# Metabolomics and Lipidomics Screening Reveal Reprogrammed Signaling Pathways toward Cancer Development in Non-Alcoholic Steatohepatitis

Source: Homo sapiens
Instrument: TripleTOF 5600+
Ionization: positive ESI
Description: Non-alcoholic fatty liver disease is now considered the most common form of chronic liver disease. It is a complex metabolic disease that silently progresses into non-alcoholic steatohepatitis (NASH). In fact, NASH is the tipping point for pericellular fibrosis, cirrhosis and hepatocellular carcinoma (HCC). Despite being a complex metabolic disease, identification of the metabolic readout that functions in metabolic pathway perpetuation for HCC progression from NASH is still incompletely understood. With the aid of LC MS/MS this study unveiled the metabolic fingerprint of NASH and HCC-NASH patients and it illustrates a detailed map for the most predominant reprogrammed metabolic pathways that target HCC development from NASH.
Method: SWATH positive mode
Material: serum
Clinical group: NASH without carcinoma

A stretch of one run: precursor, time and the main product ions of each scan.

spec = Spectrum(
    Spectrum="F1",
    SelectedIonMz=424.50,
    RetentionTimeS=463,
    mz=[89.0602, 133.0858, 177.1102, 207.0287, 221.0838, 295.1000, 369.1224, 405.1593, 409.1750, 410.1205, 413.3367, 415.2536, 416.2548, 417.2625],
    rel=[0.119, 0.253, 0.133, 0.174, 0.138, 0.175, 0.112, 0.075, 0.114, 0.088, 0.081, 1.000, 0.240, 0.115]
)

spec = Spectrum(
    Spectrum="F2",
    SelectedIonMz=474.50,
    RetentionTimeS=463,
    mz=[221.0830, 341.0117, 369.1212, 429.0888, 445.1187, 446.1230, 447.1203, 453.2057, 454.2064, 455.2219, 460.1728, 460.2354, 465.1844, 467.1886],
    rel=[0.222, 0.332, 0.248, 0.303, 0.692, 0.320, 0.194, 1.000, 0.320, 0.382, 0.183, 0.382, 0.189, 0.331]
)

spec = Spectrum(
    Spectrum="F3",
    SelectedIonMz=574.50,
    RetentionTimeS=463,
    mz=[223.1066, 546.2225, 550.2664, 550.3427, 550.7579, 551.2617, 555.3035, 558.2485, 558.7574, 559.2503, 561.2540, 569.2362, 571.2759, 572.2585],
    rel=[0.259, 0.291, 0.428, 0.313, 1.000, 0.267, 0.359, 0.843, 0.406, 0.304, 0.264, 0.459, 0.722, 0.436]
)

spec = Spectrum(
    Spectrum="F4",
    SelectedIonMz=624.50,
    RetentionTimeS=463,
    mz=[221.0800, 281.0494, 355.0683, 356.0665, 357.0681, 602.6709, 603.7897, 607.1974, 610.1821, 611.1888, 612.1797, 613.1805, 614.1852, 617.4882],
    rel=[0.163, 0.117, 0.574, 0.238, 0.148, 0.085, 0.094, 0.085, 1.000, 0.740, 0.499, 0.229, 0.108, 0.099]
)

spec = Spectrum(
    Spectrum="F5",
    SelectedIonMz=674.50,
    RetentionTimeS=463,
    mz=[112.8945, 341.0278, 355.0642, 356.0665, 429.0854, 430.0840, 431.0816, 645.3325, 657.2690, 657.3955, 657.7832, 660.6874, 661.3489, 668.3780],
    rel=[0.260, 0.396, 0.402, 0.394, 1.000, 0.358, 0.285, 0.196, 0.198, 0.272, 0.198, 0.213, 0.274, 0.338]
)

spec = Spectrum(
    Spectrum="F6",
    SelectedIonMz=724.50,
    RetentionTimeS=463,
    mz=[112.8955, 173.1254, 274.0934, 287.1328, 292.1055, 428.2577, 519.7817, 705.3342, 713.3282, 715.6415, 715.8921, 716.1361, 716.9915, 721.1116],
    rel=[0.489, 0.567, 0.714, 0.813, 0.491, 0.694, 0.591, 0.717, 0.514, 1.000, 0.515, 0.516, 0.726, 0.624]
)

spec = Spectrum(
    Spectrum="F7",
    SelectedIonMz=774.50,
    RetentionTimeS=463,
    mz=[503.1157, 751.7213, 756.3191, 758.2302, 758.4066, 759.2197, 760.2119, 760.3704, 760.4236, 760.8829, 761.2261, 765.3834, 765.5754, 771.8972],
    rel=[0.570, 0.339, 0.577, 1.000, 0.357, 0.419, 0.541, 0.763, 0.700, 0.682, 0.781, 0.640, 0.359, 0.360]
)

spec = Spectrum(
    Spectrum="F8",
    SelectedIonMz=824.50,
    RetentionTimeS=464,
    mz=[289.9356, 554.5396, 803.4332, 803.9341, 809.3811, 814.4152, 818.3918, 818.8569, 819.3616, 819.9158, 820.3688, 820.4382, 820.9307, 821.8973],
    rel=[0.487, 0.431, 0.521, 0.444, 0.473, 0.657, 0.421, 0.921, 0.682, 0.845, 0.608, 0.423, 1.000, 0.556]
)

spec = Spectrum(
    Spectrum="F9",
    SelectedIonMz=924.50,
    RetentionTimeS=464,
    mz=[903.4449, 903.7864, 904.4244, 905.1839, 905.4779, 908.3733, 909.3245, 911.4500, 912.4609, 915.4305, 916.4415, 919.9323, 920.6563, 921.9551],
    rel=[1.000, 0.414, 0.539, 0.349, 0.528, 0.239, 0.275, 0.314, 0.366, 0.239, 0.291, 0.316, 0.277, 0.442]
)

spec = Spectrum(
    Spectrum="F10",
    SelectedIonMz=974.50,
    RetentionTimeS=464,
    mz=[953.5153, 953.8464, 954.1836, 954.5240, 954.8613, 961.1666, 961.5054, 966.4973, 966.8313, 967.1682, 967.5167, 967.8577, 968.1802, 968.5172],
    rel=[0.617, 1.000, 0.821, 0.525, 0.216, 0.311, 0.211, 0.289, 0.244, 0.351, 0.613, 0.418, 0.379, 0.446]
)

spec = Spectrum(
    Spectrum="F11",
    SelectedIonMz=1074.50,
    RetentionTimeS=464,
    mz=[740.2827, 741.3018, 852.2853, 869.3318, 870.3251, 871.3147, 909.3157, 910.3313, 926.3466, 1006.7812, 1058.4294, 1059.0236, 1060.1805, 1064.2874],
    rel=[1.000, 0.235, 0.213, 0.752, 0.714, 0.293, 0.404, 0.247, 0.447, 0.218, 0.407, 0.408, 0.197, 0.225]
)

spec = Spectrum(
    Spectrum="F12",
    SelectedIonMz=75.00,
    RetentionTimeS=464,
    mz=[53.0024, 55.0531, 56.9609, 58.0371, 59.0495, 60.0567, 61.0376, 69.0453, 70.0656, 72.0776],
    rel=[0.120, 0.060, 0.020, 0.027, 1.000, 0.027, 0.192, 0.253, 0.090, 0.057]
)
